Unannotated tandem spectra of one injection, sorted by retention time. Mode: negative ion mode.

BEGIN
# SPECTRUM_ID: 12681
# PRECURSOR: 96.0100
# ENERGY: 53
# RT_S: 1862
|m/z|norm. int.|
|---|---|
|50.003|45|
|51.911|12|
|51.924|10|
|68.014|100|
|96.010|26|
END

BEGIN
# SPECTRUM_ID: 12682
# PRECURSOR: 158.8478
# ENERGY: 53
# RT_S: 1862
|m/z|norm. int.|
|---|---|
|57.977|37|
|68.996|79|
|91.991|100|
|158.849|51|
END

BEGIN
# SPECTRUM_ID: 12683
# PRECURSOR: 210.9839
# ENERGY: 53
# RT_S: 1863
|m/z|norm. int.|
|---|---|
|52.921|65|
|56.068|64|
|68.996|100|
|107.001|69|
END

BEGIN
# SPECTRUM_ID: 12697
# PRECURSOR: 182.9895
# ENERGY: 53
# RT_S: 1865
|m/z|norm. int.|
|---|---|
|68.996|100|
|112.987|28|
END

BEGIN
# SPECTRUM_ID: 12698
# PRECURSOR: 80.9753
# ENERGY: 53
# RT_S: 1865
|m/z|norm. int.|
|---|---|
|76.675|100|
END

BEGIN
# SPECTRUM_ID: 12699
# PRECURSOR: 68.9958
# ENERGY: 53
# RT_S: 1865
|m/z|norm. int.|
|---|---|
|56.193|100|
END

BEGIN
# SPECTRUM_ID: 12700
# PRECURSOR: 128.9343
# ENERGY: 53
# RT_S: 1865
|m/z|norm. int.|
|---|---|
|57.045|6|
|84.944|100|
|91.990|8|
|128.934|8|
END

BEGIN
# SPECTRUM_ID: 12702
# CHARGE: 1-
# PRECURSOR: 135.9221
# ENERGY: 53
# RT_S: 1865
|m/z|norm. int.|
|---|---|
|55.007|5|
|61.988|100|
|71.084|5|
|91.989|7|
END

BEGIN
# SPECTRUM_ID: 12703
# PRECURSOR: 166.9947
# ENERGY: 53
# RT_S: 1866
|m/z|norm. int.|
|---|---|
|51.188|15|
|68.634|16|
|68.996|100|
|73.346|16|
|73.438|14|
|78.262|17|
|79.743|16|
|91.946|16|
|91.989|17|
|117.771|17|
|134.293|20|
END

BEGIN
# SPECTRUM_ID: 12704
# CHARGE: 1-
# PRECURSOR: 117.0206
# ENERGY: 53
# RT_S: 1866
|m/z|norm. int.|
|---|---|
|73.030|93|
|90.010|23|
|99.927|100|
|117.021|27|
END

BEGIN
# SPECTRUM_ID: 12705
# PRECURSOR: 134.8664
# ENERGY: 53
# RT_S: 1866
|m/z|norm. int.|
|---|---|
|65.015|9|
|82.018|8|
|92.026|39|
|104.074|8|
|134.867|100|
END

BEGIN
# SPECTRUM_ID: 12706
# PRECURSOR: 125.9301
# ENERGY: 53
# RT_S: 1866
|m/z|norm. int.|
|---|---|
|56.125|21|
|57.110|27|
|65.414|26|
|65.999|47|
|72.533|25|
|125.930|100|
END

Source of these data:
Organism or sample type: Mus musculus
Mass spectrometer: Thermo Q Exactive Orbitrap
Preparation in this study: Duodenal content extracted with acetone/acetonitrile/methanol with amino acid internal standards; HILIC (ZIC-HILIC) LC-MS/MS on Q Exactive Orbitrap, polarity switching, data-dependent MS2; QC-based normalization.
Sample: material: duodenum intestinal content; time: 4 h after injection; treatment: vehicle (saline); treatment group: Vehicle; sample source: Intestinal content
Study: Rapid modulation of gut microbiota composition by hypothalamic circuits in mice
